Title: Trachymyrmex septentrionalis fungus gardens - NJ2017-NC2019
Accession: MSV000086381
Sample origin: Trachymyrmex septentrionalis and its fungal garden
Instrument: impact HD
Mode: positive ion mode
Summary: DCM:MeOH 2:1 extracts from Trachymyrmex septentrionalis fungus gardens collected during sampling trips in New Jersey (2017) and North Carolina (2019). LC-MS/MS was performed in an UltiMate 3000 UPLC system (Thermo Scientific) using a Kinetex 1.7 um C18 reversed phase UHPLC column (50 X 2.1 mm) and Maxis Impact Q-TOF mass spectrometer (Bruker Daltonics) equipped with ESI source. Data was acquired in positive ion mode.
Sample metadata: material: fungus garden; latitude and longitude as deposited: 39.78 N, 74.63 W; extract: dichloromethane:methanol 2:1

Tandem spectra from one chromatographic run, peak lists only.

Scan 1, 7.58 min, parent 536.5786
> 239.220	10
> 256.249	11
> 267.257	13
> 282.270	12
> 282.303	14
> 284.282	64
> 284.320	20
> 285.288	9
> 296.320	17
> 311.283	15
> 505.364	79
> 506.360	12
> 534.573	11
> 536.577	1000

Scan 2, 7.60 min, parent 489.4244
> 487.409	506
> 489.424	1000

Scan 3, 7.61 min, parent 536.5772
> 256.250	13
> 282.269	9
> 282.302	22
> 284.282	70
> 284.320	24
> 285.287	11
> 296.319	14
> 505.363	42
> 506.363	17
> 520.579	13
> 533.465	20
> 534.471	10
> 534.592	13
> 536.577	1000

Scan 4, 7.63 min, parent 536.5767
> 256.251	12
> 282.265	15
> 282.304	17
> 284.283	65
> 284.316	20
> 285.285	13
> 296.319	14
> 311.284	11
> 505.362	49
> 506.364	18
> 520.578	9
> 533.470	16
> 534.593	14
> 536.576	1000

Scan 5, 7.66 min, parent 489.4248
> 487.322	15
> 487.408	571
> 489.423	1000

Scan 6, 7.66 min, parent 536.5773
> 239.221	10
> 256.248	16
> 282.265	16
> 282.302	28
> 284.284	88
> 284.317	21
> 285.287	12
> 296.318	16
> 505.361	23
> 506.371	11
> 533.467	15
> 534.469	14
> 534.593	16
> 536.578	1000

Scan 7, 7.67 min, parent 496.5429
> 240.253	198
> 241.259	41
> 242.265	23
> 244.250	26
> 268.288	368
> 269.290	87
> 272.282	29
> 296.319	240
> 297.322	39
> 300.313	23
> 478.534	93
> 479.528	25
> 494.563	965
> 496.542	1000

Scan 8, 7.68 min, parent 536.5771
> 239.220	11
> 264.256	9
> 282.267	18
> 282.306	18
> 284.282	108
> 284.319	30
> 285.285	16
> 285.322	10
> 296.319	22
> 311.286	15
> 520.580	10
> 533.472	16
> 534.601	16
> 536.577	1000

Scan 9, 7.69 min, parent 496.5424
> 85.071	25
> 240.254	243
> 241.256	43
> 244.248	34
> 268.288	387
> 269.290	89
> 272.281	30
> 296.320	194
> 297.321	45
> 300.317	26
> 478.532	85
> 479.535	44
> 494.562	1000
> 496.542	935

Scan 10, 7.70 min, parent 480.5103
> 88.047	17
> 226.232	13
> 228.216	59
> 254.271	19
> 256.286	14
> 257.253	20
> 268.291	18
> 283.254	23
> 284.281	38
> 296.320	13
> 312.317	16
> 478.431	12
> 478.531	17
> 480.511	1000

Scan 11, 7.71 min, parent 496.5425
> 85.070	20
> 240.254	194
> 241.260	25
> 242.272	21
> 268.287	359
> 269.291	85
> 272.285	30
> 296.320	230
> 297.322	42
> 300.310	20
> 478.529	81
> 479.531	27
> 494.563	1000
> 496.542	839

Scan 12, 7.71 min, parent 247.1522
> 83.029	25
> 107.033	57
> 124.061	1000
> 125.065	103
> 148.064	315
> 165.090	99
